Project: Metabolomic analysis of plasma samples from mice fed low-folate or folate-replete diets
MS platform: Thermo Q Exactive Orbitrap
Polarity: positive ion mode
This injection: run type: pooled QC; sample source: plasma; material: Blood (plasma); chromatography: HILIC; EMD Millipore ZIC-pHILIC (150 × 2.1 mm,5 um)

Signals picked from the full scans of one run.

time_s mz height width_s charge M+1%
519 212.103 7.2e5 16 - -
522 212.095 1.5e8 29 1 7
522 198.097 2.6e6 6 - -
522 191.103 8.9e5 9 - -
522 180.087 8.7e5 12 - -
525 244.079 2.8e6 11 1 10
528 204.056 1.9e6 13 1 17
529 286.139 6.3e5 13 - -
530 107.065 9.0e5 9 - -
531 120.066 2.9e7 9 1 4
531 102.055 7.9e6 10 1 5
531 133.080 6.2e6 3 - -
531 74.060 4.4e6 10 - -
531 125.076 3.8e6 9 - -
532 156.077 9.9e7 20 1 6
532 118.079 7.8e6 6 - -
532 157.074 9.7e5 21 - -
532 78.067 7.2e5 10 - -
533 110.071 1.4e7 9 1 6
533 164.085 1.8e6 21 - -
533 164.091 8.2e5 21 - -
535 165.088 3.7e7 21 - -
535 336.087 1.6e6 14 - -
535 178.059 1.5e6 13 - -
535 184.073 9.0e5 13 - -
535 781.861 9.0e5 5 - -
535 125.000 8.4e5 7 - -
535 132.085 7.3e5 12 - -
536 258.110 1.5e8 14 1 8
536 744.584 1.3e6 9 - -
536 782.062 8.5e5 9 - -
536 710.922 7.5e5 7 - -
536 823.065 6.5e5 6 - -
536 284.106 6.3e5 13 - -
537 343.164 2.1e6 14 - -
537 362.083 1.9e6 14 - -
537 676.356 1.1e6 10 - -
537 296.066 7.7e5 12 - -
537 263.146 7.4e5 7 - -
537 781.712 7.3e5 15 - -
537 83.060 6.7e5 15 - -
538 132.077 4.9e8 12 1 0
538 133.080 2.2e7 12 1 1
538 280.092 7.3e6 13 1 9
538 114.066 2.2e6 12 - -
538 104.107 1.1e6 13 - -
539 133.074 5.6e6 9 1 5
539 446.159 1.2e6 12 - -
539 125.000 8.8e5 7 - -
540 441.163 2.8e6 13 1 24
540 873.732 8.8e5 7 - -
540 744.537 7.9e5 7 - -
542 90.055 1.9e7 12 1 4
543 132.066 1.4e7 12 1 5
543 129.066 1.7e6 12 - -
543 94.062 1.4e6 10 - -
543 86.060 9.0e5 15 - -
547 230.096 2.0e6 12 1 15
547 616.175 1.5e6 37 - -
547 407.075 1.3e6 14 1 13
547 385.003 1.2e6 38 - -
547 229.129 8.7e5 12 - -
548 203.053 4.5e7 13 1 7
548 391.101 8.1e6 12 1 14
548 307.026 5.3e6 12 1 5
548 244.079 3.6e6 10 1 9
548 281.030 2.9e6 13 - -
548 390.105 1.9e6 13 - -
548 386.146 1.4e6 10 1 15
548 306.030 1.3e6 13 - -
548 469.079 7.8e5 17 1 23
548 383.116 6.6e5 14 - -
550 304.150 1.3e6 8 - -
551 234.077 1.8e7 21 1 7
551 309.129 9.0e5 14 - -
551 212.106 6.5e5 19 - -
553 130.044 7.6e5 6 - -
554 189.123 1.1e6 10 - -
554 744.585 1.1e6 9 - -
554 101.060 6.3e5 261 - -
555 101.071 3.9e6 6 - -
555 89.060 2.8e6 647 - -
555 146.093 2.3e6 12 - -
555 114.091 1.5e6 598 - -
557 169.058 1.9e7 12 1 5
557 152.032 2.3e6 12 - -
557 229.118 2.0e6 12 1 12
557 132.102 6.8e5 12 - -
558 151.048 4.3e6 12 1 5
558 144.982 2.3e6 31 - -
558 126.022 2.1e6 5 - -
558 191.040 1.3e6 9 - -
558 147.081 1.0e6 15 - -
559 131.053 1.0e7 15 1 3
559 185.032 1.6e6 12 - -
560 130.050 1.7e8 15 1 0
560 147.076 1.5e8 15 1 0
560 84.044 1.3e7 15 1 4
560 148.080 8.3e6 15 1 11
560 101.071 4.6e6 7 - -
560 171.076 2.9e6 16 1 8
560 148.074 1.1e6 15 - -
561 131.047 6.4e5 16 - -
562 130.054 1.0e6 15 - -
564 190.119 1.1e6 14 - -
564 744.678 6.3e5 11 - -
565 135.102 2.3e7 668 - -
565 73.065 2.4e6 369 - -
565 117.091 1.7e6 362 - -
566 144.982 2.7e6 8 - -
567 126.022 1.4e7 14 1 2
567 169.986 1.2e6 21 - -
569 148.004 9.0e5 18 - -
571 365.105 2.5e6 14 1 16
571 176.103 8.0e5 13 - -
572 133.061 1.9e6 13 - -
572 155.043 1.7e6 12 - -
573 144.982 3.2e6 8 - -
574 126.103 6.6e5 90 - -
579 203.053 1.8e6 19 - -
579 227.114 7.1e5 13 - -
583 219.098 1.9e6 11 1 9
584 599.614 1.0e6 20 3 88
587 118.061 5.1e6 11 1 3
587 106.050 3.6e6 12 1 4
587 898.917 7.0e5 17 2 85
587 175.071 6.9e5 11 - -
588 144.982 2.9e6 20 - -
588 110.057 7.2e5 11 - -
594 148.061 4.3e6 11 1 6
594 154.074 3.5e6 11 - -
594 136.064 1.5e6 11 - -
596 198.085 2.1e7 13 1 7
596 214.059 2.7e6 13 1 9
596 116.071 1.2e6 19 - -
596 114.055 7.7e5 15 - -
596 141.066 6.8e5 15 - -
597 159.076 7.5e7 13 1 7
597 176.103 5.7e7 13 1 6
597 113.071 3.5e6 13 1 6
597 70.065 7.2e5 13 - -
598 184.073 3.2e6 20 1 6
598 115.087 1.2e6 13 - -
598 220.067 9.5e5 12 - -
605 162.076 3.8e6 10 1 6
605 144.066 2.0e6 11 - -
606 139.055 7.8e5 11 - -
607 144.982 3.1e6 126 1 5
615 104.107 1.2e7 5 - -
615 286.151 8.5e5 11 - -
618 276.119 8.1e6 11 1 10
619 298.101 9.5e5 11 - -
621 205.082 1.8e6 10 1 7
621 90.091 9.9e5 19 - -
621 212.043 8.2e5 10 - -
622 104.107 2.2e7 13 1 6
622 305.145 1.1e6 11 1 14
629 118.086 1.4e6 164 - -
636 250.051 2.9e6 43 - -
637 235.092 8.6e5 11 - -
637 235.081 6.6e5 43 - -
638 241.031 1.7e6 12 - -
638 263.013 8.0e5 12 - -
649 276.155 2.3e6 13 1 11
672 337.172 1.4e6 13 1 16
673 309.165 1.2e6 12 1 17
673 295.150 7.8e5 12 - -
679 205.118 8.3e5 11 - -
679 291.130 7.3e5 9 - -
682 175.144 8.2e5 18 - -
685 254.161 8.4e5 26 - -
688 203.150 4.1e6 17 1 9
689 221.150 9.7e5 13 - -
695 427.095 3.2e6 12 1 14
695 449.077 7.9e5 12 - -
699 370.073 7.9e5 12 - -
700 304.161 5.1e6 12 1 13
701 276.155 3.0e6 12 1 13
716 157.170 1.8e6 64 - -
724 147.113 6.9e5 18 - -
725 250.051 1.9e6 55 - -
737 189.160 1.5e6 20 1 11
743 142.939 8.0e5 15 - -
749 215.016 5.7e6 7 1 7
750 160.076 1.3e6 33 1 12
752 191.139 7.5e6 14 1 9
757 116.071 7.8e6 21 1 5
757 115.087 1.9e6 20 1 6
758 133.097 8.4e6 21 1 6
764 189.135 6.9e5 19 - -
768 247.166 2.3e6 136 - -
769 137.071 6.4e5 19 - -
774 161.128 4.6e6 17 1 8
781 234.077 3.8e6 50 1 8
782 250.051 1.0e6 40 1 8
788 128.954 6.5e5 57 - -
811 73.065 1.7e6 12 - -
816 129.102 6.5e5 24 - -
820 148.116 1.3e6 22 - -
821 147.113 1.9e7 24 1 0
821 130.086 1.6e7 24 1 7
821 73.065 1.7e6 6 - -
821 169.095 1.7e6 22 - -
821 84.081 1.6e6 24 1 6
821 155.127 1.5e6 23 - -
821 191.077 1.3e6 23 1 7
821 137.103 1.1e6 22 - -
847 73.065 2.0e6 24 - -
849 175.119 6.7e7 27 1 7
849 158.092 1.1e6 24 1 7
850 197.101 7.4e5 18 - -
851 73.065 2.0e6 6 - -
851 117.091 1.4e6 105 - -
851 130.098 8.7e5 24 - -
853 185.127 1.1e7 27 - -
853 176.116 9.5e5 27 - -
946 257.933 7.0e5 18 - -
978 144.982 1.3e6 161 - -
982 117.091 1.3e6 24 - -
1001 144.982 1.4e6 73 - -
1001 118.086 1.3e6 169 - -
1013 212.095 4.6e7 202 1 7
1016 73.065 2.1e6 219 - -
1016 117.091 1.4e6 73 - -
1018 214.091 2.1e6 198 - -
1022 125.071 7.5e5 369 - -
1023 115.112 7.8e5 392 - -
1027 146.980 6.3e5 340 - -
1041 172.133 8.8e5 204 - -
1046 95.060 9.8e5 243 - -
1053 250.051 2.9e6 154 - -
1057 128.954 3.4e6 40 - -
1058 118.086 1.3e6 67 - -
1062 128.954 5.9e6 5 - -
1071 149.117 8.4e5 269 - -
1073 144.982 1.4e6 57 - -
1075 235.080 6.5e5 184 - -
1077 128.948 1.1e6 17 - -
1077 128.957 8.2e5 19 - -
1078 252.928 1.3e6 15 - -
1080 128.953 1.4e8 17 1 1
1080 234.918 2.6e7 15 1 3
1080 168.946 9.4e6 16 1 1
1080 446.846 3.8e6 16 1 5
1080 486.838 2.3e6 14 1 5
1080 73.065 2.3e6 89 - -
1080 213.146 2.0e6 22 1 15
1080 318.900 1.9e6 15 - -
1080 552.811 1.9e6 23 1 6
1080 402.882 1.6e6 14 1 5
1080 424.864 1.5e6 16 - -
1080 658.774 9.3e5 26 - -
1080 358.892 9.0e5 14 - -
1080 508.847 8.9e5 16 - -
1080 530.829 8.0e5 17 - -
1080 486.865 7.1e5 14 - -
1080 252.025 6.5e5 21 - -
1081 274.910 2.2e7 14 1 3
1081 340.882 9.2e6 14 1 4
1081 380.874 5.4e6 15 1 4
1081 208.939 1.9e6 15 - -
1081 314.902 1.3e6 14 - -
1081 296.918 1.1e6 14 - -
1081 592.829 6.6e5 19 - -
1082 157.084 4.5e6 23 - -
1082 166.975 1.5e6 23 - -
1082 592.803 7.9e5 20 - -
1082 179.066 7.6e5 19 - -
1082 464.882 6.4e5 14 - -
1083 212.033 3.0e6 23 - -
1083 128.950 7.5e5 8 - -
1087 234.077 8.7e6 188 - -
1087 117.091 1.3e6 69 - -
1095 114.091 9.9e5 68 - -
1103 251.054 7.9e5 51 1 8
1104 144.928 3.9e6 24 - -
1104 290.884 6.7e5 35 - -
1111 94.930 6.4e5 13 - -
1112 250.051 1.1e7 54 - -
1113 160.901 2.8e6 12 - -
1113 176.875 1.1e6 18 - -
1113 243.981 1.0e6 21 1 7
1113 252.049 9.7e5 50 1 8
1117 160.901 2.6e6 15 - -
1118 118.086 1.2e6 13 - -
1126 144.928 2.6e6 21 - -
1126 144.982 1.1e6 10 1 6
1131 118.086 1.2e6 6 - -
1137 117.091 1.3e6 11 - -
1137 144.982 1.3e6 5 - -
1137 112.087 7.2e5 288 - -
1138 128.954 2.3e6 5 - -
1141 144.982 1.2e6 6 - -
1143 118.086 1.3e6 65 - -
1144 128.954 2.4e6 17 - -
1144 114.091 1.1e6 65 - -
1144 95.060 9.6e5 23 - -
1147 117.091 1.4e6 17 - -
1159 128.954 2.2e6 29 - -
1165 73.065 2.1e6 24 - -
1169 95.060 9.7e5 12 - -
1170 117.091 1.4e6 23 - -
1170 144.982 1.1e6 35 - -
1180 95.060 9.3e5 7 - -
1187 212.095 5.1e7 98 1 8
1187 234.077 8.6e6 64 1 8
1189 95.060 9.7e5 13 - -
1190 117.091 1.4e6 15 - -
1190 149.117 7.9e5 57 - -
1197 128.954 1.8e6 8 - -
